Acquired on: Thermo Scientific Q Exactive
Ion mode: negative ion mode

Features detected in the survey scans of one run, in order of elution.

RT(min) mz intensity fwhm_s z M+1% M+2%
6.76 926.343 1.1e5 28 - - -
6.76 427.986 6.1e4 4 - - -
6.76 329.153 5.8e4 19 - - -
6.76 444.988 5.7e4 3 - - -
6.77 787.665 1.0e5 41 - - -
6.77 932.758 8.6e4 4 - - -
6.77 904.258 8.0e4 2 2 81 -
6.77 427.320 6.0e4 3 - - -
6.78 977.349 1.4e5 15 - - -
6.78 757.502 9.1e4 4 - - -
6.78 943.346 8.1e4 3 - - -
6.78 662.660 7.6e4 3 - - -
6.78 490.989 7.4e4 3 - - -
6.78 929.008 6.9e4 3 - - -
6.78 798.676 5.8e4 2 - - -
6.78 930.260 8.8e4 9 - - -
6.78 981.010 7.8e4 8 - - -
6.78 915.512 6.6e4 3 - - -
6.78 128.035 6.1e4 4 - - -
6.79 837.255 6.1e4 2 - - -
6.80 932.257 8.7e4 4 - - -
6.80 141.021 7.8e4 12 - - -
6.80 976.684 7.8e4 2 - - -
6.80 83.025 2.9e5 3 - - -
6.80 293.176 1.4e5 28 - - -
6.81 892.506 1.0e5 5 - - -
6.81 749.001 9.3e4 14 - - -
6.81 448.650 9.1e4 12 - - -
6.81 871.343 1.2e5 36 - - -
6.81 625.328 1.1e5 8 - - -
6.81 428.652 7.0e4 4 - - -
6.81 870.679 6.7e4 3 - - -
6.81 876.670 6.2e4 3 - - -
6.82 891.009 1.3e5 7 - - -
6.82 728.671 1.0e5 10 - - -
6.82 821.669 9.0e4 22 - - -
6.82 835.509 8.4e4 6 - - -
6.82 836.341 7.2e4 8 - - -
6.82 284.268 6.3e4 8 - - -
6.82 662.660 7.3e4 2 - - -
